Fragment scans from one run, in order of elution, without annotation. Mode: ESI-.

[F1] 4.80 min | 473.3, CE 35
m/z (Th) | 172.3 | 298.7 | 456.7
RA | 60 | 100 | 68

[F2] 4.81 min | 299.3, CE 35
m/z (Th) | 136.2 | 154.3 | 196.3 | 278.6 | 296.7 | 299.5
RA | 16 | 100 | 35 | 8 | 22 | 42

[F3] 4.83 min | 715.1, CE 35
m/z (Th) | 298.5 | 442.3 | 464.4 | 472.6 | 490.5 | 510.5 | 530.6 | 614.5 | 694.7 | 714.7
RA | 100 | 14 | 14 | 33 | 18 | 27 | 21 | 14 | 14 | 49

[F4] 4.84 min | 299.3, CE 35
m/z (Th) | 154.5 | 196.3 | 238.4 | 297.0 | 299.5
RA | 21 | 100 | 34 | 10 | 73

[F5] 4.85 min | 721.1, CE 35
m/z (Th) | 374.4 | 432.5 | 436.4 | 456.3 | 472.6 | 496.5 | 536.6 | 556.5 | 640.8 | 720.8
RA | 31 | 31 | 29 | 31 | 29 | 37 | 41 | 31 | 40 | 100

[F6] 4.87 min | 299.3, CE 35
m/z (Th) | 154.4 | 196.3 | 210.0 | 238.5
RA | 39 | 100 | 4 | 37

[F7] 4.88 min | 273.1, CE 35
m/z (Th) | 168.1 | 170.5 | 180.4 | 188.6 | 192.3 | 208.2 | 212.4 | 226.5 | 232.3 | 252.4
RA | 37 | 83 | 56 | 40 | 22 | 45 | 32 | 30 | 62 | 100

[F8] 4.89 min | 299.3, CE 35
m/z (Th) | 196.5 | 238.4 | 278.3 | 299.6
RA | 49 | 46 | 15 | 100

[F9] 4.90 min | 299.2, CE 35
m/z (Th) | 154.2 | 154.8 | 196.3 | 238.4
RA | 36 | 8 | 57 | 100

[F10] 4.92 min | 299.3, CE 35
m/z (Th) | 154.3 | 155.1 | 196.4 | 238.5 | 239.2 | 299.6
RA | 26 | 4 | 50 | 49 | 5 | 100

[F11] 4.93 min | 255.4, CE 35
m/z (Th) | 104.3 | 130.3 | 150.0 | 168.4 | 170.4 | 194.5 | 208.4 | 214.5 | 234.4 | 255.4
RA | 23 | 18 | 42 | 25 | 100 | 29 | 52 | 63 | 32 | 63

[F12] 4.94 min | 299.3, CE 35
m/z (Th) | 154.3 | 190.1 | 196.3 | 238.2 | 280.9 | 299.5
RA | 18 | 3 | 19 | 19 | 2 | 100

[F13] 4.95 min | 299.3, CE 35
m/z (Th) | 154.3 | 196.4 | 218.2 | 238.4 | 299.6
RA | 27 | 58 | 6 | 34 | 100

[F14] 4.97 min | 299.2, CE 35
m/z (Th) | 154.3 | 166.9 | 196.4 | 196.9 | 238.5 | 280.9
RA | 100 | 10 | 77 | 33 | 85 | 10

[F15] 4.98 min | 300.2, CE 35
m/z (Th) | 196.0 | 239.5
RA | 26 | 100

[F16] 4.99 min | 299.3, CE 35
m/z (Th) | 196.3 | 224.3 | 234.2 | 238.3
RA | 100 | 12 | 7 | 12

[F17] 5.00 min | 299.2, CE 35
m/z (Th) | 136.5 | 154.2 | 155.1 | 196.2 | 238.1 | 238.7
RA | 12 | 100 | 6 | 30 | 4 | 18

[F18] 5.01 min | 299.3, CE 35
m/z (Th) | 154.3 | 196.4 | 238.4 | 240.0
RA | 47 | 100 | 97 | 8

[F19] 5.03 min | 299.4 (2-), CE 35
m/z (Th) | 154.4 | 196.3 | 238.5 | 302.6
RA | 33 | 100 | 79 | 79

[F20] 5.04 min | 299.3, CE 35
m/z (Th) | 154.2 | 154.9 | 176.1 | 196.5 | 299.4
RA | 24 | 13 | 2 | 24 | 100

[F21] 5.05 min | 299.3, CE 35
m/z (Th) | 154.3 | 196.4 | 238.5 | 299.4
RA | 18 | 51 | 17 | 100

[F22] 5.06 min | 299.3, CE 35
m/z (Th) | 154.5 | 196.3 | 210.3 | 238.4
RA | 53 | 65 | 6 | 100

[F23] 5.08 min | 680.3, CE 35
m/z (Th) | 298.5 | 299.5 | 300.6 | 322.6 | 323.5 | 380.3 | 424.7 | 427.5 | 441.4 | 472.6
RA | 46 | 16 | 22 | 21 | 13 | 15 | 16 | 100 | 13 | 17

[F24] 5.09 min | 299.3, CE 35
m/z (Th) | 154.3 | 194.9 | 196.5 | 197.2 | 238.3 | 277.9
RA | 100 | 17 | 91 | 29 | 47 | 16

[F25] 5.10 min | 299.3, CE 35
m/z (Th) | 154.4 | 196.3 | 299.6
RA | 39 | 25 | 100

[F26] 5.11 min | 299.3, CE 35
m/z (Th) | 154.4 | 195.8 | 196.4 | 238.4 | 239.3
RA | 100 | 7 | 39 | 77 | 12

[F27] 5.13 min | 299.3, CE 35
m/z (Th) | 154.3 | 196.3
RA | 100 | 45

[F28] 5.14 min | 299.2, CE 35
m/z (Th) | 154.3 | 196.3 | 239.3
RA | 100 | 70 | 33

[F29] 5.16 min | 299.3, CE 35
m/z (Th) | 136.1 | 154.3 | 196.1 | 197.1 | 238.2
RA | 12 | 100 | 19 | 4 | 21

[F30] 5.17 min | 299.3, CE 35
m/z (Th) | 298.4 | 299.5
RA | 100 | 10

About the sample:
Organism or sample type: Mus musculus
Acquired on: ABI Sciex 5500 QTrap
Study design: Lipidomics of mouse embryonic lenses at E18.5 comparing Gpx4 knockout with wild type to test how GPX4 loss affects phospholipids and oxidized phospholipids. Four pooled lens samples per genotype were each acquired with three scan types.
Material: embryonic eye lens
Method: EMS with IDA, negative mode, C18
Genotype: wild type
Time: embryonic day 18.5
Sample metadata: sample source: Eye lens tissue
Data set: Deficiency in glutathione peroxidase 4 (GPX4) results in abnormal lens development and newborn cataract
Accession: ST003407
